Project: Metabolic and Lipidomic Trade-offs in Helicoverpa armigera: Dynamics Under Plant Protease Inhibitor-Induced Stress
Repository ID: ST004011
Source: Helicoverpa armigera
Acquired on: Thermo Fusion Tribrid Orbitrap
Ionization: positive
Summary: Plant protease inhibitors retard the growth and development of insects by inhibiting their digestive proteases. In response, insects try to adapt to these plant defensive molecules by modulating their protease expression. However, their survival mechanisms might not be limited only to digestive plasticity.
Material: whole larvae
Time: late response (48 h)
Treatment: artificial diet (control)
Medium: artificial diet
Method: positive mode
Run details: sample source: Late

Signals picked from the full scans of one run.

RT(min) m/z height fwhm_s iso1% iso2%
0.68 260.1949 1.0e5 11 - -
0.68 273.0728 1.0e5 9 - -
0.68 305.0642 1.0e5 7 - -
0.68 281.1587 9.3e4 14 - -
0.68 340.1842 8.6e4 13 - -
0.68 353.1616 8.4e4 14 - -
0.68 297.0993 6.9e4 11 - -
0.68 267.2047 6.7e4 11 - -
0.68 268.1635 6.2e4 13 - -
0.68 388.2515 6.1e4 10 - -
0.68 342.2363 6.0e4 7 - -
0.68 594.2253 5.9e4 7 - -
0.68 483.0729 5.9e4 7 - -
0.68 422.2464 5.8e4 7 - -
0.68 317.0973 5.6e4 7 - -
0.68 526.3575 5.3e4 13 - -
0.68 477.2075 4.8e4 7 - -
0.68 378.2103 4.8e4 18 - -
0.68 665.3826 4.5e4 7 - -
0.71 285.0979 8.3e5 9 14 -
0.71 349.1597 4.5e5 7 - -
0.71 331.1264 3.8e5 9 19 -
0.71 369.2105 3.7e5 7 - -
0.71 387.1388 3.5e5 9 - -
0.71 259.9832 3.1e5 9 - -
0.71 305.1338 2.7e5 9 - -
0.71 475.3346 2.0e5 11 22 -
0.71 413.1283 1.7e5 13 - -
0.71 425.1079 1.7e5 11 - -
0.71 330.2042 1.6e5 9 - -
0.71 312.1895 1.6e5 13 - -
0.71 342.1999 1.4e5 11 - -
0.71 263.0941 1.3e5 13 - -
0.71 461.3191 1.1e5 13 - -
0.71 431.1566 1.0e5 13 - -
0.71 316.2095 9.5e4 16 - -
0.71 366.2102 8.8e4 13 - -
0.71 375.1386 8.7e4 7 - -
0.71 439.2522 8.2e4 13 - -
0.71 329.1077 7.7e4 9 - -
0.71 409.2642 7.5e4 15 - -
0.71 413.2270 7.3e4 11 - -
0.71 484.2985 6.4e4 7 - -
0.71 256.1637 5.9e4 13 - -
0.71 340.2569 5.8e4 11 - -
0.71 279.1682 5.5e4 9 - -
0.71 357.2373 5.4e4 13 - -
0.71 301.1734 5.3e4 13 - -
0.71 253.1277 4.9e4 15 - -
0.71 324.1895 4.9e4 7 - -
0.71 298.1739 4.6e4 11 - -
0.71 357.2470 4.0e4 7 - -
0.74 531.2530 3.2e5 11 20 -
0.74 328.2305 2.8e5 9 - -
0.74 337.1023 2.1e5 9 - -
0.74 372.1891 2.0e5 9 21 -
0.74 393.2007 1.9e5 16 26 -
0.74 300.1912 1.9e5 9 - -
0.74 345.1286 1.6e5 11 - -
0.74 311.2042 1.4e5 9 - -
0.74 554.2512 1.4e5 11 - -
0.74 417.3293 1.4e5 11 - -
0.74 267.1782 1.4e5 9 - -
0.74 618.3019 1.1e5 13 - -
0.74 351.2000 1.1e5 7 - -
0.74 435.2823 1.1e5 9 - -
0.74 299.2530 9.9e4 11 - -
0.74 426.2222 8.9e4 9 - -
0.74 359.1439 8.2e4 9 - -
0.74 288.2009 8.1e4 16 - -
0.74 309.1077 7.1e4 7 - -
0.74 357.1285 6.4e4 7 - -
0.74 476.3185 6.2e4 11 - -
0.74 357.1644 6.2e4 9 - -
0.74 428.2379 5.9e4 9 - -
0.74 496.2992 5.8e4 9 - -
0.74 399.3189 5.6e4 9 - -
0.74 480.2769 5.4e4 9 - -
0.74 647.3895 5.2e4 7 - -
0.77 367.1367 7.9e5 13 9 -
0.77 533.3218 7.0e5 11 27 -
0.77 405.0924 2.8e5 11 - -
0.77 466.2878 2.4e5 9 - -
0.77 439.2061 2.2e5 15 - -
0.77 311.1232 2.2e5 13 - -
0.77 408.2118 2.1e5 13 - -
0.77 516.2956 2.1e5 11 23 -
0.77 423.2822 1.8e5 20 - -
0.77 409.3032 1.7e5 9 - -
0.77 429.3292 1.5e5 9 - -
0.77 487.3345 1.4e5 9 - -
0.77 510.3239 1.4e5 9 - -
0.77 265.0817 1.3e5 7 - -
0.77 479.2485 1.2e5 15 - -
0.77 256.1888 1.2e5 9 - -
0.77 411.3188 1.1e5 11 - -
0.77 475.2870 1.0e5 11 - -
0.77 498.2853 9.7e4 9 - -
0.77 399.1750 9.3e4 18 - -
0.77 274.1859 8.8e4 13 - -
0.77 341.1336 7.8e4 7 - -
0.77 329.1336 7.4e4 9 - -
0.77 566.2452 7.4e4 13 - -
0.77 371.1439 6.9e4 7 - -
0.77 401.1906 6.7e4 9 - -
0.77 529.3224 6.5e4 11 - -
0.77 529.2376 6.2e4 11 - -
0.77 415.1699 6.2e4 9 - -
0.77 540.3596 6.2e4 11 - -
0.77 425.1898 5.9e4 13 - -
0.77 327.1180 5.5e4 7 - -
0.77 493.2974 5.5e4 7 - -
0.77 404.2614 5.5e4 7 - -
0.77 442.2767 5.2e4 15 - -
0.77 441.1729 5.2e4 7 - -
0.77 459.1961 4.8e4 7 - -
0.77 283.1995 4.3e4 9 - -
0.77 341.2047 3.8e4 15 - -
0.80 943.5200 6.5e5 9 50 19
0.80 410.2274 2.9e5 11 20 -
0.80 313.1388 2.9e5 11 - -
0.80 279.0889 2.3e5 7 - -
0.80 433.1721 2.0e5 11 - -
0.80 441.2927 1.9e5 15 26 -
0.80 510.2790 1.5e5 11 - -
0.80 330.1940 1.5e5 7 - -
0.80 389.1184 1.3e5 9 - -
0.80 397.1594 1.1e5 13 - -
0.80 548.2349 9.9e4 13 - -
0.80 448.2884 8.6e4 13 - -
0.80 481.3024 8.1e4 11 - -
0.80 457.2167 8.0e4 15 - -
0.80 418.2768 6.4e4 9 - -
0.80 325.1393 6.4e4 15 - -
0.80 345.2248 6.0e4 9 - -
0.80 385.1590 5.8e4 15 - -
0.80 370.2560 5.4e4 13 - -
0.80 411.2113 5.2e4 13 - -
0.80 285.1076 4.8e4 7 - -
0.80 353.1336 4.6e4 7 - -
0.80 403.2059 4.0e4 9 - -
0.83 443.2374 8.7e5 11 21 -
0.83 385.1958 8.4e5 15 17 -
0.83 395.2164 8.3e5 11 21 -
0.83 344.2095 7.3e5 9 20 -
0.83 462.3392 7.1e5 9 19 -
0.83 552.3259 5.3e5 18 31 -
0.83 381.1646 5.1e5 13 17 -
0.83 331.2455 3.9e5 18 22 -
0.83 328.2223 3.6e5 9 - -
0.83 307.1882 3.2e5 18 - -
0.83 346.2563 2.9e5 22 - -
0.83 308.2197 2.8e5 7 27 -
0.83 325.1985 2.7e5 15 - -
0.83 273.1829 2.6e5 17 - -
0.83 387.2114 2.5e5 9 - -
0.83 590.2217 2.1e5 6 - -
0.83 396.2691 1.7e5 11 - -
0.83 422.3081 1.7e5 9 - -
0.83 590.2814 1.6e5 11 - -
0.83 448.2048 1.6e5 11 - -
0.83 414.2582 1.5e5 7 - -
0.83 334.2927 1.5e5 7 - -
0.83 358.1388 1.3e5 7 - -
0.83 320.2155 1.3e5 18 - -
0.83 460.3236 1.2e5 13 - -
0.83 377.2061 1.2e5 11 - -
0.83 568.3206 1.2e5 13 - -
0.83 340.2458 1.1e5 15 - -
0.83 455.2011 1.0e5 13 - -
0.83 508.2634 9.9e4 13 - -
0.83 512.3181 9.8e4 9 - -
0.83 470.3057 9.3e4 7 - -
0.83 269.1727 9.3e4 9 - -
0.83 349.2558 9.3e4 11 - -
0.83 320.1833 9.2e4 7 - -
0.83 343.2090 8.2e4 7 - -
0.83 362.2512 8.0e4 15 - -
0.83 337.1386 7.7e4 9 - -
0.83 365.1903 7.4e4 27 - -
0.83 255.1724 6.8e4 11 - -
0.83 257.1728 6.8e4 13 - -
0.83 557.2681 6.7e4 7 - -
0.83 321.1439 6.6e4 13 - -
0.83 458.3081 6.3e4 15 - -
0.83 403.1255 6.2e4 11 - -
0.83 460.2875 6.0e4 15 - -
0.83 387.2703 5.5e4 16 - -
0.83 464.2974 5.3e4 7 - -
0.83 480.3041 5.3e4 7 - -
0.83 405.1411 5.2e4 7 - -
0.83 453.1852 4.3e4 7 - -
0.86 291.1933 7.9e5 22 22 -
0.86 330.2614 7.6e5 11 21 -
0.86 363.1542 4.1e5 15 22 -
0.86 407.1567 3.8e5 9 20 -
0.86 592.2972 3.5e5 9 26 -
0.86 481.2640 3.4e5 9 - -
0.86 297.1440 3.0e5 11 - -
0.86 441.2218 3.0e5 15 - -
0.86 448.3237 3.0e5 9 - -
0.86 496.3235 2.7e5 11 - -
0.86 356.2769 2.7e5 18 - -
0.86 398.2873 2.6e5 11 - -
0.86 222.0276 2.6e5 15 - -
0.86 358.2561 2.5e5 9 - -
0.86 363.2980 2.5e5 13 20 -
0.86 327.2143 2.4e5 18 21 -
0.86 341.1699 2.4e5 15 - -
0.86 446.3081 2.1e5 11 - -
0.86 339.1544 2.1e5 15 - -
0.86 367.2063 2.0e5 17 - -
0.86 458.3445 2.0e5 13 32 -
0.86 574.2478 1.9e5 13 - -
0.86 550.2505 1.8e5 11 - -
0.86 420.2924 1.7e5 11 - -
0.86 269.0788 1.7e5 9 - -
0.86 369.2213 1.7e5 15 - -
0.86 427.2635 1.5e5 13 - -
0.86 399.2824 1.3e5 11 - -
0.86 351.2504 1.3e5 18 - -
0.86 460.3964 1.1e5 7 - -
0.86 699.4400 1.1e5 9 - -
0.86 444.2926 1.1e5 18 - -
0.86 393.3084 1.1e5 11 - -
0.86 396.2119 1.1e5 7 - -
0.86 285.2040 9.2e4 15 - -
0.86 399.2114 8.8e4 11 - -
0.86 401.1546 8.3e4 13 - -
0.86 411.1751 7.7e4 11 - -
0.86 588.2659 7.5e4 11 - -
0.86 462.2851 6.6e4 7 - -
0.86 305.1725 6.4e4 7 - -
0.86 343.1857 6.2e4 9 - -
0.86 334.2351 5.9e4 13 - -
0.86 307.1282 5.8e4 11 - -
0.86 377.1696 5.8e4 7 - -
0.86 449.1458 5.5e4 7 - -
0.86 337.1984 4.9e4 9 - -
0.86 444.3289 4.6e4 11 - -
0.86 263.1622 4.3e4 11 - -
0.86 364.2667 4.1e4 9 - -
0.89 295.1285 4.1e5 11 - -
0.89 500.3006 4.0e5 11 31 -
0.89 391.1829 3.2e5 13 - -
0.89 550.3103 3.1e5 11 30 -
0.89 724.9616 2.2e5 7 76 -
0.89 737.3960 2.1e5 9 39 93
0.89 483.6433 1.8e5 7 59 -
0.89 513.2426 1.6e5 11 - -
0.89 289.1777 1.6e5 17 - -
0.89 465.2905 1.5e5 11 - -
0.89 267.1934 1.5e5 17 - -
0.89 395.1801 1.4e5 13 - -
0.89 347.2403 1.4e5 15 - -
0.89 941.5041 1.3e5 11 61 -
0.89 534.2769 1.3e5 15 - -
0.89 517.3270 1.3e5 11 - -
0.89 355.1854 1.2e5 13 - -
0.89 512.2947 1.2e5 11 - -
0.89 510.3390 1.2e5 9 - -
0.89 372.2716 1.0e5 18 - -
0.89 309.1440 8.8e4 11 - -
0.89 342.2613 8.4e4 11 - -
0.89 352.2456 8.4e4 18 - -
0.89 904.4862 8.0e4 7 - -
0.89 351.1544 7.6e4 9 - -
0.89 263.1985 7.4e4 13 - -
0.89 402.2822 7.1e4 13 - -
0.89 482.2904 7.1e4 7 - -
0.89 277.1777 5.7e4 13 - -
0.89 786.5959 5.1e4 17 - -
0.89 338.3392 4.5e4 11 - -
0.93 466.3131 8.3e5 11 31 -
0.93 425.2980 5.3e5 13 32 -
0.93 329.2298 4.3e5 18 17 -
0.93 683.4664 3.3e5 11 39 -
0.93 515.2583 2.9e5 9 - -
0.93 288.2512 2.9e5 11 - -
0.93 721.4220 2.7e5 11 40 -
0.93 261.2194 2.7e5 11 - -
0.93 538.3082 2.5e5 11 - -
0.93 344.2407 2.5e5 15 - -
0.93 441.1280 2.5e5 11 - -
0.93 448.3027 2.3e5 9 - -
0.93 281.1700 2.1e5 9 - -
0.93 483.3395 2.1e5 11 - -
0.93 554.2822 1.9e5 9 - -
0.93 492.3134 1.9e5 11 - -
0.93 379.1854 1.6e5 20 25 -
0.93 306.2041 1.5e5 13 - -
0.93 397.2322 1.5e5 11 - -
0.93 430.2921 1.5e5 9 - -
0.93 723.4385 1.2e5 7 - -
0.93 353.1700 1.1e5 17 - -
0.93 283.1883 1.1e5 17 - -
0.93 347.1594 1.1e5 11 - -
0.93 269.1130 9.8e4 7 - -
0.93 441.1546 9.7e4 7 - -
0.93 576.3236 9.7e4 9 - -
0.93 446.2726 9.6e4 17 - -
0.93 463.2539 9.4e4 9 - -
0.93 265.1780 9.2e4 29 - -
0.93 719.4072 9.0e4 7 - -
0.93 442.3344 8.7e4 9 - -
0.93 347.1801 8.5e4 22 - -
0.93 281.2091 8.1e4 13 - -
0.93 464.2810 8.0e4 15 - -
0.93 425.2480 7.6e4 11 - -
0.93 339.2142 6.7e4 15 - -
0.93 241.1933 6.6e4 11 - -
0.93 306.2616 6.6e4 15 - -
0.93 308.1914 6.2e4 13 - -
0.93 387.1931 6.1e4 13 - -
0.93 782.5645 5.4e4 9 - -
0.93 888.5128 5.2e4 7 - -
0.93 272.1836 4.8e4 7 - -
0.93 342.2250 4.7e4 15 - -
0.93 410.1736 4.4e4 7 - -
0.96 275.1985 8.1e5 18 21 -
0.96 260.2565 5.2e5 9 - -
0.96 349.1959 4.8e5 13 18 -
0.96 401.2981 4.3e5 11 22 -
0.96 475.2771 4.0e5 9 - -
0.96 442.2248 4.0e5 9 - -
0.96 267.1208 3.0e5 9 - -
0.96 409.1596 2.8e5 9 - -
0.96 369.1675 2.3e5 13 - -
0.96 477.3025 2.3e5 11 - -
0.96 281.0999 2.2e5 9 - -
0.96 494.3290 1.9e5 9 - -
0.96 502.2401 1.8e5 9 - -
0.96 499.2843 1.8e5 11 - -
0.96 685.4827 1.7e5 9 - -
0.96 323.1596 1.6e5 13 - -
0.96 253.1390 1.5e5 7 - -
0.96 409.2321 1.5e5 11 - -
0.96 375.2091 1.2e5 11 - -
0.96 681.4509 1.2e5 9 - -
0.96 705.4480 1.1e5 11 - -
0.96 257.1881 1.1e5 13 - -
0.96 374.2874 1.0e5 15 - -
0.96 331.1881 9.9e4 7 - -
0.96 321.2037 8.6e4 15 - -
0.96 265.2143 7.9e4 15 - -
0.96 403.1711 7.8e4 15 - -
0.96 570.2423 7.7e4 7 - -
0.96 678.3596 7.7e4 9 - -
0.96 558.2740 7.6e4 13 - -
0.96 283.1156 6.9e4 7 - -
0.96 341.2295 6.1e4 13 - -
0.96 381.2232 5.8e4 17 - -
0.96 266.1497 5.1e4 7 - -
0.99 394.2326 7.1e5 11 24 -
0.99 349.1751 6.8e5 11 19 -
0.99 338.2665 4.5e5 18 19 -
0.99 327.1569 3.3e5 7 - -
0.99 259.2037 3.0e5 17 - -
0.99 370.3288 2.2e5 9 - -
0.99 320.2560 2.1e5 17 - -
0.99 376.3030 1.7e5 17 - -
0.99 492.2688 1.7e5 15 - -
0.99 431.2147 1.5e5 9 - -
0.99 323.2194 1.5e5 15 - -
0.99 572.2712 1.4e5 9 - -
0.99 269.2091 1.2e5 17 - -
0.99 253.1780 9.2e4 17 - -
0.99 356.1445 8.7e4 7 - -
0.99 357.2802 5.8e4 17 - -
0.99 522.3154 5.2e4 9 - -
1.02 358.2927 6.9e5 11 - -
1.02 348.3083 5.6e5 9 - -
1.02 396.2483 4.5e5 11 - -
1.02 318.1888 4.0e5 11 - -
1.02 518.3207 3.1e5 9 - -
1.02 380.2745 3.1e5 9 - -
1.02 460.3600 3.0e5 7 - -
1.02 425.2270 2.8e5 20 - -
1.02 333.2011 2.6e5 9 - -
1.02 381.2011 2.6e5 23 - -
1.02 445.3241 2.4e5 15 - -
1.02 574.2868 2.2e5 7 - -
1.02 414.2124 1.9e5 7 - -
1.02 578.0355 1.5e5 9 - -
1.02 518.2819 1.5e5 7 - -
1.02 558.3131 1.4e5 23 - -
1.02 328.2459 1.3e5 9 - -
1.02 412.3028 1.2e5 15 - -
1.02 476.2733 1.1e5 16 - -
1.05 362.2876 5.9e5 11 - -
1.05 530.2710 4.8e5 9 - -
1.05 427.3140 4.6e5 13 - -
1.05 767.4294 4.0e5 9 47 -
1.05 354.2614 3.2e5 13 - -
1.05 783.4032 2.7e5 13 - -
1.05 598.2734 2.0e5 5 - -
1.05 392.2170 1.8e5 16 - -
1.05 336.2509 1.7e5 14 - -
1.05 409.2534 1.5e5 22 - -
1.05 440.3339 9.9e4 18 - -
